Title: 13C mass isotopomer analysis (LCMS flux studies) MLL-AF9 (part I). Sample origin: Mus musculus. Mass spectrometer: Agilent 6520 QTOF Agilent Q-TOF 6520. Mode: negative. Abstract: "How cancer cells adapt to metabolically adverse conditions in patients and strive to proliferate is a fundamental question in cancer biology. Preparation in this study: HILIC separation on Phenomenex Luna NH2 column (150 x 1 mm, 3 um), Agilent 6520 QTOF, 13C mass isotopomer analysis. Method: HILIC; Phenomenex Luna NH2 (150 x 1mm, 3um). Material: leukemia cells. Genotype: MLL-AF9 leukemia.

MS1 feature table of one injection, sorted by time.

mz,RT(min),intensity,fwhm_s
275.103,6.97,1.3e3,12
777.547,6.98,2.6e3,19
844.590,7.00,1.9e3,21
754.547,7.02,1.4e3,26
176.042,7.03,1.7e3,21
680.599,7.03,1.3e3,16
293.158,7.05,1.8e3,21
693.323,7.05,1.8e3,13
230.983,7.05,1.4e3,6
826.560,7.07,2.2e3,6
445.131,7.08,1.9e3,54
908.591,7.08,1.4e3,8
241.118,7.10,4.8e3,16
847.541,7.10,1.4e3,32
389.306,7.12,1.5e3,21
525.141,7.12,1.3e3,20
515.150,7.13,2.5e3,179
517.148,7.13,1.5e3,148
855.554,7.15,5.4e3,37
181.965,7.17,5.0e3,32
848.639,7.18,1.5e3,15
740.525,7.18,1.3e3,6
406.165,7.20,3.2e3,9
294.069,7.20,2.8e3,34
828.575,7.20,1.5e3,11
730.467,7.20,1.5e3,25
243.084,7.20,1.3e3,28
844.617,7.23,2.2e3,11
847.647,7.23,1.9e3,32
345.092,7.23,1.7e3,12
152.003,7.23,1.6e3,16
838.555,7.23,1.6e3,8
181.068,7.25,3.0e3,36
503.096,7.25,1.9e3,36
251.102,7.25,1.6e3,16
671.618,7.25,1.4e3,94
704.450,7.27,2.5e3,10
272.008,7.27,1.8e3,8
214.144,7.27,1.7e3,22
907.585,7.28,5.6e3,40
271.093,7.28,3.0e3,25
807.505,7.28,2.5e3,35
754.534,7.28,1.9e3,12
395.274,7.28,1.8e3,33
560.472,7.28,1.7e3,55
261.056,7.28,1.7e3,59
271.151,7.28,1.6e3,54
502.099,7.28,1.6e3,40
417.999,7.28,1.5e3,38
751.546,7.28,1.4e3,88
1032.592,7.28,1.3e3,27
668.600,7.30,5.7e3,253
196.027,7.30,4.6e3,21
848.651,7.30,1.8e3,10
410.126,7.30,1.5e3,26
543.017,7.32,1.4e3,25
832.517,7.32,1.4e3,29
908.588,7.35,3.2e3,40
316.115,7.37,5.8e3,36
686.607,7.37,5.0e3,237
806.505,7.37,4.3e3,36
704.457,7.37,2.2e3,30
503.087,7.37,2.1e3,7
633.137,7.37,1.4e3,29
1006.583,7.38,2.8e3,28
399.051,7.38,2.2e3,88
828.569,7.38,1.5e3,10
653.114,7.38,1.4e3,37
272.999,7.40,3.2e3,30
272.004,7.40,2.2e3,37
127.006,7.40,2.0e3,22
383.104,7.40,1.7e3,7
631.137,7.42,5.8e3,27
506.123,7.42,2.2e3,31
1132.601,7.42,1.3e3,24
881.168,7.43,3.2e3,21
502.074,7.43,2.2e3,13
522.034,7.43,2.1e3,19
1131.199,7.43,1.9e3,15
396.016,7.43,1.9e3,13
756.153,7.45,3.8e3,23
465.153,7.45,2.8e3,6
503.079,7.45,2.2e3,12
662.021,7.45,1.3e3,25
787.033,7.47,2.0e3,20
897.079,7.47,1.4e3,19
1131.600,7.48,2.0e3,25
646.047,7.50,3.8e3,22
642.590,7.50,1.9e3,193
472.241,7.50,1.4e3,39
874.450,7.50,1.4e3,30
411.984,7.50,1.4e3,25
1124.125,7.52,5.8e3,15
896.076,7.52,4.7e3,19
537.005,7.52,4.0e3,24
599.499,7.52,3.5e3,63
898.072,7.52,2.0e3,18
1146.107,7.52,1.9e3,18
1006.184,7.52,1.8e3,20
698.585,7.52,1.5e3,88
662.530,7.52,1.4e3,19
401.048,7.52,1.2e3,96
1021.092,7.53,3.0e3,20
465.148,7.53,2.5e3,19
878.088,7.53,1.8e3,18
543.012,7.53,1.5e3,16
912.051,7.53,1.5e3,20
697.173,7.53,1.3e3,63
515.282,7.53,1.3e3,17
289.055,7.55,1.5e3,7
271.154,7.55,1.4e3,6
539.003,7.55,1.3e3,25
523.029,7.57,2.7e3,25
827.591,7.57,1.9e3,107
285.099,7.58,2.4e3,33
396.018,7.58,1.7e3,14
271.096,7.60,2.5e3,27
288.974,7.60,1.4e3,35
286.977,7.62,5.9e3,34
536.503,7.62,1.9e3,72
227.105,7.62,1.3e3,6
856.569,7.65,1.4e3,10
258.920,7.65,1.3e3,26
891.595,7.67,4.0e3,32
661.531,7.67,3.7e3,56
815.560,7.67,1.6e3,36
517.145,7.67,1.3e3,8
826.589,7.68,3.3e3,113
289.059,7.68,1.3e3,28
181.966,7.70,5.2e3,11
597.527,7.70,2.7e3,69
600.501,7.70,1.9e3,62
869.576,7.70,1.6e3,32
841.574,7.72,4.1e3,30
997.016,7.72,1.7e3,18
581.074,7.72,1.3e3,55
800.542,7.72,1.3e3,25
867.591,7.72,1.2e3,23
181.964,7.73,4.4e3,13
844.611,7.73,2.2e3,50
183.962,7.73,1.9e3,53
443.232,7.73,1.6e3,9
662.536,7.73,1.6e3,47
620.453,7.73,1.2e3,5
596.524,7.75,5.8e3,87
688.613,7.77,1.2e3,22
873.450,7.78,2.8e3,45
619.435,7.78,2.7e3,48
767.536,7.78,2.5e3,65
620.461,7.78,1.3e3,9
327.031,7.80,2.9e3,169
399.052,7.80,2.0e3,52
227.102,7.80,1.6e3,11
821.564,7.82,2.7e3,17
727.533,7.82,2.4e3,46
751.553,7.82,1.3e3,18
911.565,7.83,5.2e3,115
852.604,7.83,1.5e3,23
198.952,7.83,1.4e3,11
210.931,7.83,1.4e3,11
874.451,7.85,1.3e3,17
130.990,7.85,1.3e3,28
465.146,7.87,2.7e3,29
286.912,7.87,1.6e3,10
807.537,7.87,1.3e3,6
755.537,7.88,3.6e3,76
189.033,7.88,1.7e3,33
677.469,7.90,3.5e3,13
702.544,7.90,1.7e3,68
701.511,7.90,1.3e3,25
172.957,7.92,3.2e3,36
443.233,7.92,1.8e3,7
227.106,7.92,1.5e3,5
235.038,7.92,1.4e3,26
762.515,7.95,2.6e3,100
132.012,7.95,2.2e3,33
788.531,7.95,1.9e3,56
312.907,7.95,1.8e3,31
873.556,7.95,1.5e3,14
820.547,7.97,3.4e3,18
648.469,7.97,3.3e3,47
756.519,7.97,1.7e3,23
517.151,7.97,1.3e3,18
673.481,7.98,4.7e3,48
864.563,7.98,4.3e3,75
718.458,7.98,2.7e3,37
820.631,7.98,2.2e3,18
849.645,7.98,1.9e3,29
807.551,7.98,1.5e3,10
271.102,7.98,1.4e3,7
208.934,8.00,3.5e3,35
723.507,8.00,1.7e3,47
227.103,8.00,1.5e3,9
703.532,8.00,1.4e3,56
187.107,8.02,3.1e3,38
720.488,8.02,1.4e3,42
330.920,8.02,1.4e3,26
838.550,8.03,2.7e3,32
326.032,8.03,1.7e3,8
261.132,8.03,1.6e3,34
599.238,8.03,1.4e3,13
258.920,8.05,4.0e3,34
912.569,8.05,3.1e3,105
829.577,8.07,3.2e3,99
719.463,8.07,1.6e3,36
660.543,8.08,3.5e3,42
154.947,8.08,1.5e3,30
394.280,8.08,1.2e3,35
808.519,8.10,5.5e3,42
232.923,8.10,3.6e3,33
806.552,8.10,3.0e3,12
515.151,8.10,2.3e3,196
677.534,8.10,1.9e3,45
679.460,8.10,1.3e3,25
631.506,8.12,2.4e3,46
210.929,8.12,1.7e3,11
329.095,8.12,1.7e3,21
330.084,8.12,1.4e3,24
320.124,8.13,2.8e3,31
217.119,8.13,2.3e3,23
251.102,8.13,2.2e3,16
502.099,8.13,2.0e3,42
674.485,8.15,2.2e3,46
445.131,8.15,1.8e3,46
329.091,8.15,1.7e3,31
248.042,8.15,1.7e3,33
763.524,8.15,1.5e3,96
154.945,8.15,1.4e3,16
198.953,8.17,1.9e3,14
812.530,8.17,1.3e3,82
821.559,8.18,3.5e3,55
849.648,8.18,2.0e3,4
748.533,8.18,1.6e3,71
392.958,8.18,1.3e3,19
828.580,8.20,5.9e3,117
749.534,8.20,4.3e3,51
675.479,8.20,2.9e3,52
699.496,8.20,1.5e3,51
796.907,8.20,1.3e3,17
257.924,8.20,1.3e3,15
871.571,8.22,4.7e3,45
830.576,8.22,3.0e3,103
368.246,8.22,2.4e3,38
697.177,8.22,1.4e3,27
330.080,8.22,1.3e3,49
289.056,8.22,1.3e3,7
501.098,8.23,4.8e3,43
848.646,8.23,2.9e3,42
345.089,8.23,2.7e3,51
645.452,8.23,2.5e3,51
633.500,8.23,2.5e3,43
445.132,8.23,1.7e3,7
786.525,8.23,1.7e3,60
395.274,8.23,1.6e3,34
801.565,8.23,1.4e3,64
369.240,8.25,3.1e3,69
847.619,8.25,2.9e3,20
119.043,8.25,2.4e3,11
261.055,8.25,2.3e3,24
822.580,8.25,2.1e3,34
649.473,8.25,1.8e3,49
796.551,8.25,1.6e3,44
756.521,8.25,1.5e3,5
304.944,8.25,1.4e3,12
327.030,8.27,3.3e3,21
235.038,8.27,3.1e3,11
503.097,8.27,2.5e3,183
671.466,8.27,1.5e3,32
347.089,8.27,1.4e3,31
850.617,8.27,1.4e3,8
735.515,8.27,1.3e3,15
872.575,8.28,3.1e3,41
750.544,8.28,2.7e3,99
286.931,8.28,2.7e3,8
226.967,8.28,2.4e3,11
269.979,8.28,2.0e3,15
402.965,8.28,1.9e3,13
844.604,8.28,1.5e3,48
455.317,8.28,1.4e3,37
600.496,8.28,1.3e3,23
217.116,8.30,3.9e3,26
74.024,8.30,3.6e3,28
958.571,8.30,3.4e3,28
848.632,8.30,2.7e3,13
503.168,8.30,2.2e3,37
198.990,8.30,1.9e3,10
768.536,8.30,1.9e3,12
173.092,8.30,1.5e3,11
873.569,8.32,6.0e3,29
982.570,8.32,4.1e3,22
932.555,8.32,2.4e3,21
580.152,8.32,1.3e3,34
582.151,8.33,1.7e3,39
280.979,8.35,2.2e3,26
875.571,8.37,1.3e3,48
777.566,8.38,4.2e3,66
465.148,8.38,2.6e3,13
283.263,8.38,2.5e3,25
760.506,8.40,4.2e3,41
442.221,8.40,1.7e3,8
278.113,8.42,2.0e3,25
115.074,8.42,1.8e3,27
599.232,8.42,1.6e3,9
626.534,8.45,4.7e3,20
243.134,8.45,1.3e3,14
201.088,8.45,1.3e3,12
819.562,8.47,1.7e3,22
119.040,8.48,2.2e3,13
762.530,8.48,1.6e3,13
650.460,8.50,2.6e3,40
114.024,8.52,3.2e3,21
495.187,8.52,2.9e3,20
201.037,8.52,1.5e3,17
249.030,8.55,4.2e3,6
89.024,8.55,2.3e3,24
849.647,8.55,2.2e3,20
192.998,8.55,1.8e3,17
172.958,8.55,1.5e3,17
309.081,8.57,5.2e3,32
832.603,8.57,1.4e3,26
115.075,8.58,2.1e3,146
288.984,8.58,2.1e3,25
808.542,8.58,1.7e3,26
201.085,8.58,1.3e3,8
688.607,8.58,1.3e3,48
387.071,8.60,2.2e3,26
849.552,8.60,1.9e3,20
339.058,8.60,1.4e3,9
419.089,8.60,1.3e3,13
192.996,8.62,1.6e3,10
795.544,8.62,1.4e3,48
405.069,8.62,1.3e3,24
326.037,8.65,1.6e3,5
181.046,8.67,2.8e3,16
872.580,8.67,2.0e3,57
849.605,8.67,2.0e3,15
289.059,8.67,1.4e3,25
445.226,8.67,1.4e3,40
821.572,8.68,1.9e3,15
642.591,8.68,1.2e3,63
225.086,8.70,1.6e3,43
272.122,8.70,1.4e3,8
443.234,8.72,2.3e3,39
171.040,8.72,1.7e3,28
687.609,8.72,1.7e3,75
203.096,8.72,1.3e3,8
767.551,8.73,1.8e3,48
129.042,8.73,1.8e3,9
605.292,8.73,1.7e3,31
248.043,8.73,1.4e3,39
218.994,8.75,2.0e3,25
678.461,8.75,1.8e3,16
244.131,8.75,1.4e3,30
172.956,8.77,2.0e3,22
796.538,8.77,1.8e3,58
599.251,8.77,1.7e3,6
365.052,8.77,1.6e3,31
517.148,8.77,1.3e3,26
445.129,8.78,1.9e3,39
600.499,8.78,1.5e3,29
850.641,8.78,1.3e3,11
345.088,8.80,2.7e3,16
272.126,8.80,1.6e3,17
523.110,8.80,1.4e3,98
891.629,8.80,1.3e3,60
283.263,8.82,2.6e3,11
852.611,8.82,1.7e3,100
515.278,8.82,1.3e3,107
437.266,8.83,3.2e3,13
313.112,8.83,2.0e3,21
218.991,8.83,1.9e3,23
252.088,8.83,1.6e3,21
629.278,8.85,2.0e3,32
762.542,8.85,1.5e3,19
205.018,8.87,4.2e3,33
510.317,8.87,3.2e3,15
677.459,8.87,1.9e3,24
782.546,8.88,2.3e3,45
302.055,8.88,2.0e3,30
160.060,8.90,5.4e3,27
689.496,8.90,3.2e3,155
283.263,8.90,2.7e3,167
598.501,8.90,2.1e3,101
365.133,8.92,5.7e3,14
189.040,8.92,5.2e3,30
119.035,8.92,3.3e3,111
144.030,8.92,3.0e3,30
805.984,8.92,2.8e3,8
522.282,8.93,5.0e3,15
255.232,8.93,4.0e3,242
326.034,8.93,2.3e3,127
695.175,8.93,2.1e3,247
423.092,8.93,1.8e3,36
217.003,8.93,1.6e3,11
715.185,8.93,1.3e3,108
466.141,8.93,1.2e3,9
126.018,8.95,4.3e3,31
781.550,8.95,4.3e3,142
190.070,8.95,3.3e3,29
728.552,8.95,2.9e3,152
